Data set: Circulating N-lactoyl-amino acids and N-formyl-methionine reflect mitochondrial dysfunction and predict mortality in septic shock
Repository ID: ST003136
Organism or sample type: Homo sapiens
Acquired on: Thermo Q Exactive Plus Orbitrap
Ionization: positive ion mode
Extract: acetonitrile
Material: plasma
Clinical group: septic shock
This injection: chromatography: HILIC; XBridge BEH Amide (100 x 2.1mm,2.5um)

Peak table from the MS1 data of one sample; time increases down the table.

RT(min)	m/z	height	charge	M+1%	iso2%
4.96	125.071	2.9e5	-	-	-
4.96	545.030	2.9e5	-	-	-
4.96	316.136	2.9e5	-	-	-
4.96	322.156	1.9e5	-	-	-
4.96	295.000	1.8e5	-	-	-
4.96	113.035	1.3e5	-	-	-
4.96	95.024	1.3e5	-	-	-
4.96	265.151	1.1e5	-	-	-
4.96	126.091	1.1e5	-	-	-
4.96	381.105	1.0e5	-	-	-
4.96	124.076	7.5e4	-	-	-
4.96	105.068	6.3e4	-	-	-
4.96	76.039	4.6e4	-	-	-
4.98	229.124	3.4e5	-	-	-
4.98	167.031	3.2e5	-	-	-
4.98	321.202	2.7e5	-	-	-
4.98	347.217	2.7e5	-	-	-
4.98	185.960	2.1e5	-	-	-
4.98	316.982	2.1e5	-	-	-
4.98	441.996	1.8e5	-	-	-
4.98	187.108	6.2e4	-	-	-
5.00	432.270	8.0e5	-	-	-
5.00	145.049	7.4e5	-	-	-
5.00	184.058	7.0e5	-	-	-
5.00	196.023	4.0e5	-	-	-
5.00	104.992	2.4e5	-	-	-
5.00	206.136	2.4e5	-	-	-
5.00	373.008	2.1e5	-	-	-
5.00	208.139	1.8e5	-	-	-
5.00	201.073	1.4e5	-	-	-
5.00	222.002	1.2e5	-	-	-
5.00	256.300	1.1e5	-	-	-
5.00	232.129	1.1e5	-	-	-
5.00	379.086	1.1e5	-	-	-
5.00	351.026	1.0e5	-	-	-
5.00	280.028	8.0e4	-	-	-
5.02	226.012	8.0e5	-	-	-
5.02	230.152	4.4e5	-	-	-
5.02	251.136	3.1e5	-	-	-
5.02	246.094	2.5e5	-	-	-
5.02	197.090	2.2e5	-	-	-
5.02	254.111	1.8e5	-	-	-
5.02	252.115	1.7e5	-	-	-
5.02	269.136	1.4e5	-	-	-
5.02	529.293	9.8e4	-	-	-
5.02	230.133	9.2e4	-	-	-
5.02	127.087	7.1e4	-	-	-
5.04	228.086	9.4e5	1	9	-
5.04	84.081	9.4e5	-	-	-
5.04	175.108	7.8e5	-	-	-
5.04	265.104	5.8e5	-	-	-
5.04	192.069	5.3e5	-	-	-
5.04	267.120	4.9e5	-	-	-
5.04	166.083	4.0e5	-	-	-
5.04	188.176	3.6e5	-	-	-
5.04	255.095	2.9e5	-	-	-
5.04	359.124	2.5e5	-	-	-
5.04	433.236	2.3e5	-	-	-
5.04	307.064	1.4e5	-	-	-
5.04	359.135	1.3e5	-	-	-
5.04	430.161	1.3e5	-	-	-
5.04	205.029	1.2e5	-	-	-
5.04	408.073	9.2e4	-	-	-
5.04	82.065	8.8e4	-	-	-
5.06	233.063	6.6e5	-	-	-
5.06	503.114	6.3e5	1	25	-
5.06	372.047	6.3e5	-	-	-
5.06	284.149	5.1e5	-	-	-
5.06	288.084	4.6e5	-	-	-
5.06	374.035	4.5e5	-	-	-
5.06	160.037	4.1e5	-	-	-
5.06	185.092	3.3e5	-	-	-
5.06	136.037	2.7e5	-	-	-
5.06	134.092	2.6e5	-	-	-
5.06	157.097	2.4e5	-	-	-
5.06	200.035	2.4e5	-	-	-
5.06	286.101	1.9e5	-	-	-
5.06	189.087	1.9e5	-	-	-
5.06	443.165	1.8e5	-	-	-
5.06	215.043	1.7e5	-	-	-
5.06	224.113	1.5e5	-	-	-
5.06	266.102	1.5e5	-	-	-
5.06	418.024	1.2e5	-	-	-
5.06	541.082	1.0e5	-	-	-
5.06	99.066	9.5e4	-	-	-
5.06	293.056	8.6e4	-	-	-
5.06	224.095	8.5e4	-	-	-
5.06	386.124	6.4e4	-	-	-
5.06	258.046	6.3e4	-	-	-
5.08	389.136	9.2e5	-	-	-
5.08	136.043	8.1e5	-	-	-
5.08	350.084	7.8e5	-	-	-
5.08	227.064	7.1e5	-	-	-
5.08	177.087	6.7e5	-	-	-
5.08	383.116	6.5e5	1	14	-
5.08	225.047	4.6e5	-	-	-
5.08	142.086	3.9e5	-	-	-
5.08	221.042	3.1e5	-	-	-
5.08	395.156	2.6e5	-	-	-
5.08	160.108	2.3e5	-	-	-
5.08	102.055	2.1e5	-	-	-
5.08	183.048	2.0e5	-	-	-
5.08	486.186	1.9e5	-	-	-
5.08	522.151	1.9e5	-	-	-
5.08	643.379	1.8e5	-	-	-
5.08	260.056	1.8e5	-	-	-
5.08	219.047	1.8e5	-	-	-
5.08	648.335	1.8e5	-	-	-
5.08	252.095	1.8e5	-	-	-
5.08	124.043	1.6e5	-	-	-
5.08	304.082	1.6e5	-	-	-
5.08	225.067	1.3e5	-	-	-
5.08	98.060	1.2e5	-	-	-
5.08	329.157	1.2e5	-	-	-
5.08	133.097	1.2e5	-	-	-
5.08	112.039	1.1e5	-	-	-
5.08	103.050	1.0e5	-	-	-
5.08	233.113	9.5e4	-	-	-
5.08	263.056	9.1e4	-	-	-
5.08	547.102	7.7e4	-	-	-
5.08	477.213	6.2e4	-	-	-
5.10	219.026	8.7e5	1	8	9
5.10	117.068	7.3e5	-	-	-
5.10	230.113	6.5e5	-	-	-
5.10	118.123	6.4e5	-	-	-
5.10	567.277	6.1e5	1	23	-
5.10	197.053	5.8e5	-	-	-
5.10	169.058	4.3e5	-	-	-
5.10	528.133	4.0e5	1	20	-
5.10	221.063	3.9e5	-	-	-
5.10	116.085	3.4e5	-	-	-
5.10	264.570	3.1e5	-	-	-
5.10	187.071	2.7e5	-	-	-
5.10	261.088	2.5e5	-	-	-
5.10	116.057	2.0e5	-	-	-
5.10	158.081	1.8e5	-	-	-
5.10	390.105	1.8e5	-	-	-
5.10	139.050	1.7e5	-	-	-
5.10	147.044	1.7e5	-	-	-
5.10	478.088	1.7e5	-	-	-
5.10	175.119	1.6e5	-	-	-
5.10	333.107	1.5e5	-	-	-
5.10	217.118	1.3e5	-	-	-
5.10	141.041	1.1e5	-	-	-
5.10	758.568	1.1e5	-	-	-
5.10	782.568	1.0e5	-	-	-
5.10	95.049	9.5e4	-	-	-
5.10	128.082	9.1e4	-	-	-
5.10	407.075	9.0e4	-	-	-
5.10	544.311	7.4e4	-	-	-
5.10	594.117	7.4e4	-	-	-
5.10	246.108	6.6e4	-	-	-
5.12	174.087	9.3e5	-	-	-
5.12	165.055	9.3e5	-	-	-
5.12	240.095	9.1e5	-	-	-
5.12	396.150	8.4e5	1	16	-
5.12	254.139	7.5e5	1	15	-
5.12	391.101	6.6e5	1	14	-
5.12	145.108	6.3e5	-	-	-
5.12	86.060	5.8e5	-	-	-
5.12	114.055	4.7e5	-	-	-
5.12	236.095	4.1e5	-	-	-
5.12	245.150	4.0e5	-	-	-
5.12	288.180	3.9e5	-	-	-
5.12	345.129	3.6e5	-	-	-
5.12	144.066	3.5e5	-	-	-
5.12	123.044	3.2e5	-	-	-
5.12	509.162	2.8e5	-	-	-
5.12	243.095	2.8e5	-	-	-
5.12	220.118	2.7e5	-	-	-
5.12	273.058	2.6e5	-	-	-
5.12	203.060	2.5e5	-	-	-
5.12	160.060	2.0e5	-	-	-
5.12	119.049	1.9e5	-	-	-
5.12	227.083	1.8e5	-	-	-
5.12	504.207	1.7e5	-	-	-
5.12	328.102	1.5e5	-	-	-
5.12	162.058	1.4e5	-	-	-
5.12	247.060	1.3e5	-	-	-
5.12	196.082	1.2e5	-	-	-
5.12	180.069	1.1e5	-	-	-
5.12	207.097	1.1e5	-	-	-
5.12	128.107	9.9e4	-	-	-
5.12	115.087	7.9e4	-	-	-
5.14	397.122	8.0e5	-	-	-
5.14	96.044	6.5e5	-	-	-
5.14	87.044	5.3e5	-	-	-
5.14	80.948	5.0e5	-	-	-
5.14	133.061	5.0e5	-	-	-
5.14	115.050	4.1e5	-	-	-
5.14	130.050	4.1e5	-	-	-
5.14	142.063	3.5e5	-	-	-
5.14	201.087	3.1e5	-	-	-
5.14	218.114	3.1e5	-	-	-
5.14	186.076	3.0e5	-	-	-
5.14	221.113	2.9e5	-	-	-
5.14	178.086	2.4e5	-	-	-
5.14	126.055	2.1e5	-	-	-
5.14	148.047	2.0e5	-	-	-
5.14	155.043	1.9e5	-	-	-
5.14	396.126	1.9e5	-	-	-
5.14	101.006	1.8e5	-	-	-
5.14	331.129	1.7e5	-	-	-
5.14	110.071	1.5e5	-	-	-
5.14	96.068	1.5e5	-	-	-
5.14	222.043	1.4e5	-	-	-
5.14	158.129	1.3e5	-	-	-
5.14	118.065	1.2e5	-	-	-
5.14	418.156	1.2e5	-	-	-
5.14	413.095	1.2e5	-	-	-
5.14	123.084	8.7e4	-	-	-
5.14	203.036	7.7e4	-	-	-
5.14	113.071	7.6e4	-	-	-
5.14	162.022	7.3e4	-	-	-
5.14	72.044	6.6e4	-	-	-
5.14	97.076	6.2e4	-	-	-
5.16	120.081	6.3e5	-	-	-
5.16	150.077	5.6e5	-	-	-
5.16	454.601	5.5e5	2	53	-
5.16	111.055	3.3e5	-	-	-
5.16	123.055	3.3e5	-	-	-
5.16	586.358	3.2e5	-	-	-
5.16	242.067	2.9e5	-	-	-
5.16	184.072	2.8e5	-	-	-
5.16	591.314	2.7e5	-	-	-
5.16	403.142	2.6e5	-	-	-
5.16	82.945	2.4e5	-	-	-
5.16	175.071	2.4e5	-	-	-
5.16	375.139	2.3e5	-	-	-
5.16	438.587	1.9e5	2	58	-
5.16	210.073	1.9e5	-	-	-
5.16	238.074	1.8e5	-	-	-
5.16	584.342	1.6e5	-	-	-
5.16	380.095	1.5e5	-	-	-
5.16	109.029	1.3e5	-	-	-
5.16	203.114	1.3e5	-	-	-
5.16	378.139	1.3e5	-	-	-
5.16	153.066	1.1e5	-	-	-
5.16	283.116	1.1e5	-	-	-
5.16	573.064	1.1e5	-	-	-
5.16	386.145	1.1e5	-	-	-
5.16	214.082	1.1e5	-	-	-
5.16	133.032	1.1e5	-	-	-
5.16	97.040	9.7e4	-	-	-
5.16	167.090	9.1e4	-	-	-
5.16	419.116	7.1e4	-	-	-
5.18	186.107	1.0e6	-	-	-
5.18	318.131	7.3e5	-	-	-
5.18	184.133	6.3e5	-	-	-
5.18	162.076	6.2e5	-	-	-
5.18	317.056	5.8e5	1	13	-
5.18	161.092	5.3e5	-	-	-
5.18	89.042	4.3e5	-	-	-
5.18	150.058	3.7e5	-	-	-
5.18	249.067	3.7e5	-	-	-
5.18	151.070	3.3e5	-	-	-
5.18	163.060	3.2e5	-	-	-
5.18	97.028	3.0e5	-	-	-
5.18	127.039	2.9e5	-	-	-
5.18	168.096	2.7e5	-	-	-
5.18	271.578	2.4e5	-	-	-
5.18	452.010	2.4e5	-	-	-
5.18	326.074	2.1e5	-	-	-
5.18	275.021	1.9e5	-	-	-
5.18	271.075	1.9e5	-	-	-
5.18	102.045	1.8e5	-	-	-
5.18	589.298	1.7e5	-	-	-
5.18	239.106	1.7e5	-	-	-
5.18	497.127	1.7e5	-	-	-
5.18	209.092	1.6e5	-	-	-
5.18	339.038	1.6e5	-	-	-
5.18	169.080	1.6e5	-	-	-
5.18	203.102	1.6e5	-	-	-
5.18	334.093	1.5e5	-	-	-
5.18	311.037	1.4e5	-	-	-
5.18	214.118	1.3e5	-	-	-
5.18	158.045	1.2e5	-	-	-
5.18	365.105	1.2e5	-	-	-
5.18	392.166	1.2e5	-	-	-
5.18	178.071	1.2e5	-	-	-
5.18	145.061	1.2e5	-	-	-
5.18	357.278	1.0e5	-	-	-
5.18	337.142	1.0e5	-	-	-
5.18	150.086	9.0e4	-	-	-
5.18	415.132	8.8e4	-	-	-
5.18	272.099	7.9e4	-	-	-
5.18	106.050	7.4e4	-	-	-
5.18	205.131	7.2e4	-	-	-
5.18	759.572	6.5e4	-	-	-
5.20	254.088	9.7e5	-	-	-
5.20	477.173	7.5e5	1	22	-
5.20	472.218	6.5e5	1	23	-
5.20	326.087	5.7e5	-	-	-
5.20	458.202	4.8e5	-	-	-
5.20	463.157	4.3e5	-	-	-
5.20	269.074	3.4e5	-	-	-
5.20	195.038	2.7e5	-	-	-
5.20	286.074	2.3e5	-	-	-
5.20	201.044	2.1e5	-	-	-
5.20	244.092	1.9e5	-	-	-
5.20	169.061	1.8e5	-	-	-
5.20	349.090	1.8e5	-	-	-
5.20	257.074	1.7e5	-	-	-
5.20	248.090	1.7e5	-	-	-
5.20	294.100	1.5e5	-	-	-
5.20	205.097	1.5e5	-	-	-
5.20	217.082	1.4e5	-	-	-
5.20	293.098	1.1e5	-	-	-
5.20	390.138	8.7e4	-	-	-
5.20	327.076	8.1e4	-	-	-
5.20	260.149	5.8e4	-	-	-
5.22	574.084	5.5e5	1	22	-
5.22	514.264	5.1e5	1	27	-
5.22	281.113	4.4e5	-	-	-
5.22	74.060	3.8e5	-	-	-
5.22	303.195	3.5e5	-	-	-
5.22	266.075	3.1e5	-	-	-
5.22	497.238	2.6e5	-	-	-
5.22	188.092	2.2e5	-	-	-
5.22	88.039	2.1e5	-	-	-
5.22	316.082	1.5e5	-	-	-
5.22	246.170	1.3e5	-	-	-
5.22	313.101	9.8e4	-	-	-
5.22	198.076	8.6e4	-	-	-
5.24	132.066	7.3e5	-	-	-
5.24	252.077	7.2e5	1	15	-
5.24	201.030	4.3e5	-	-	-
5.24	276.070	3.7e5	-	-	-
5.24	259.005	2.4e5	-	-	-
5.24	254.099	1.3e5	-	-	-
5.24	501.198	8.9e4	-	-	-
5.24	399.126	6.8e4	-	-	-
5.24	223.081	6.3e4	-	-	-
5.26	202.082	1.0e6	-	-	-
5.26	132.077	9.9e5	-	-	-
5.26	366.116	7.3e5	-	-	-
5.26	212.999	5.2e5	-	-	-
5.26	372.136	4.7e5	-	-	-
5.26	112.051	4.5e5	-	-	-
5.26	156.077	3.9e5	-	-	-
5.26	289.089	3.8e5	-	-	-
5.26	245.082	3.5e5	-	-	-
5.26	283.140	3.1e5	-	-	-
5.26	249.084	3.1e5	-	-	-
5.26	191.103	2.9e5	-	-	-
5.26	498.086	2.9e5	1	20	-
5.26	281.099	2.5e5	-	-	-
5.26	307.026	2.1e5	-	-	-
5.26	291.118	1.8e5	-	-	-
5.26	183.038	1.7e5	-	-	-
5.26	345.086	1.7e5	-	-	-
5.26	488.148	1.4e5	-	-	-
5.26	163.110	1.3e5	-	-	-
5.26	202.069	1.3e5	-	-	-
5.26	147.113	1.3e5	-	-	-
5.26	321.081	1.3e5	-	-	-
5.26	471.259	1.2e5	-	-	-
5.26	313.046	1.1e5	-	-	-
5.26	124.039	9.3e4	-	-	-
5.26	306.106	8.8e4	-	-	-
5.26	144.982	8.0e4	-	-	-
5.26	184.094	7.9e4	-	-	-
5.26	187.108	7.6e4	-	-	-
5.26	189.123	6.5e4	-	-	-
5.26	89.071	6.4e4	-	-	-
5.26	484.130	5.2e4	-	-	-
5.26	142.123	5.1e4	-	-	-
5.26	82.053	4.8e4	-	-	-
5.27	127.050	1.0e6	-	-	-
5.27	302.121	9.3e5	-	-	-
5.27	205.118	8.2e5	1	11	-
5.27	215.139	7.5e5	-	-	-
5.27	396.108	6.0e5	-	-	-
5.27	308.141	5.8e5	-	-	-
5.27	191.017	5.0e5	-	-	-
5.27	302.142	4.9e5	-	-	-
5.27	100.076	4.5e5	-	-	-
5.27	267.120	4.1e5	-	-	-
5.27	190.107	3.9e5	-	-	-
5.27	265.105	3.5e5	-	-	-
5.27	176.092	3.2e5	-	-	-
5.27	271.092	2.9e5	-	-	-
5.27	334.139	2.4e5	-	-	-
5.27	358.063	2.0e5	-	-	-
5.27	161.038	1.7e5	-	-	-
5.27	304.157	1.6e5	-	-	-
5.27	258.108	1.4e5	-	-	-
5.27	285.156	1.4e5	-	-	-
5.27	208.118	1.3e5	-	-	-
5.27	170.092	1.3e5	-	-	-
5.27	182.092	1.3e5	-	-	-
5.27	136.062	1.2e5	-	-	-
5.27	178.119	1.0e5	-	-	-
5.27	332.102	1.0e5	-	-	-
5.27	262.128	1.0e5	-	-	-
5.27	194.102	9.6e4	-	-	-
5.27	116.107	9.1e4	-	-	-
5.27	208.064	7.9e4	-	-	-
5.27	212.092	7.0e4	-	-	-
5.27	82.065	6.3e4	-	-	-
